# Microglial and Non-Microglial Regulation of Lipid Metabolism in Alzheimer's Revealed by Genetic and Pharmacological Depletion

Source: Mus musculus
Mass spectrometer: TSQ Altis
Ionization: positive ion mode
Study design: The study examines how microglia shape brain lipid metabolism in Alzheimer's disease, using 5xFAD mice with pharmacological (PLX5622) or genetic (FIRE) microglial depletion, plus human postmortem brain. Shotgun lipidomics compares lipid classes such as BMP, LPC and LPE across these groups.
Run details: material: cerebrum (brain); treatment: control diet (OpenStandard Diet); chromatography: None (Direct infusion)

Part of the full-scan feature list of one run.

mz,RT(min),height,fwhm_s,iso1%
857.4,5.45,4.2e5,9,-
938.8,5.45,3.6e5,16,-
607.4,5.45,3.4e5,12,-
859.1,5.45,3.3e5,12,-
876.6,5.45,2.7e5,21,-
997.1,5.45,2.6e5,10,-
862.9,5.45,2.5e5,3,-
912.4,5.45,2.5e5,5,-
994.3,5.45,2.4e5,26,-
933.1,5.45,2.3e5,6,-
883.8,5.46,5.5e5,14,-
823.3,5.46,3.1e5,16,-
677.1,5.46,2.4e5,11,-
671.8,5.46,2.4e5,6,-
996.7,5.46,2.3e5,25,-
860.6,5.48,4.6e5,7,-
991.3,5.48,2.7e5,35,90
959.3,5.48,2.5e5,33,-
917.2,5.48,2.4e5,8,-
888.3,5.48,2.2e5,24,-
856.2,5.49,3.4e5,6,-
986.8,5.49,2.5e5,18,-
918.4,5.49,2.4e5,18,-
946.3,5.49,2.4e5,10,-
887.7,5.50,6.1e5,10,-
970.2,5.50,3.1e5,19,-
862.7,5.52,4.9e5,10,-
957.7,5.52,3.1e5,51,-
713.2,5.52,2.8e5,8,-
868.5,5.52,2.8e5,10,-
990.4,5.52,2.5e5,32,-
966.6,5.52,2.2e5,19,-
722.5,5.53,1.1e6,30,-
977.5,5.53,2.9e5,45,-
884.6,5.53,2.7e5,6,-
951.0,5.53,2.6e5,31,-
926.8,5.53,2.3e5,10,-
966.2,5.53,2.3e5,26,-
745.5,5.54,4.2e5,9,-
934.0,5.54,3.9e5,6,-
721.2,5.54,3.0e5,15,-
941.3,5.54,3.0e5,6,-
988.2,5.54,2.6e5,21,-
952.3,5.54,2.5e5,10,-
831.7,5.56,5.3e5,357,-
899.3,5.56,5.0e5,13,-
927.9,5.56,4.0e5,5,89
630.5,5.56,4.0e5,24,-
685.4,5.56,3.9e5,9,-
852.6,5.56,3.6e5,28,-
826.3,5.56,3.3e5,23,-
863.5,5.56,2.9e5,32,-
871.3,5.56,2.8e5,4,-
907.4,5.56,2.5e5,22,-
965.6,5.56,2.4e5,304,-
843.2,5.56,2.3e5,8,-
864.6,5.57,5.0e5,7,-
611.1,5.57,3.1e5,12,-
851.9,5.57,3.1e5,10,-
888.7,5.57,3.0e5,296,-
924.7,5.57,2.9e5,14,-
733.0,5.57,2.5e5,9,-
932.4,5.57,2.3e5,35,-
671.2,5.57,2.2e5,12,-
891.1,5.57,2.2e5,28,-
648.5,5.58,4.1e5,9,-
749.2,5.58,3.8e5,13,-
911.3,5.58,3.3e5,6,-
939.8,5.58,3.1e5,27,-
920.7,5.58,2.9e5,22,-
611.9,5.58,2.6e5,12,-
956.3,5.58,2.5e5,10,-
874.8,5.58,2.5e5,15,-
969.5,5.58,2.3e5,6,-
972.7,5.60,2.9e5,22,-
967.9,5.60,2.8e5,41,86
606.3,5.60,2.8e5,7,-
987.3,5.60,2.6e5,9,-
944.9,5.60,2.5e5,24,-
654.2,5.60,2.3e5,4,-
728.6,5.61,3.0e5,28,-
874.0,5.61,2.6e5,26,-
877.6,5.61,2.6e5,23,-
996.1,5.61,2.5e5,16,-
895.0,5.61,2.5e5,19,-
923.5,5.61,2.3e5,7,-
898.4,5.62,2.9e5,18,-
676.2,5.62,2.8e5,36,-
944.5,5.62,2.5e5,9,-
979.2,5.62,2.4e5,40,-
909.5,5.62,2.4e5,5,-
620.5,5.62,2.3e5,12,-
858.3,5.64,4.0e5,4,-
726.6,5.65,4.5e5,10,-
657.6,5.65,3.1e5,11,-
699.1,5.65,2.9e5,12,-
943.2,5.65,2.9e5,26,-
828.2,5.65,2.6e5,11,-
987.7,5.65,2.5e5,9,-
973.3,5.65,2.5e5,21,-
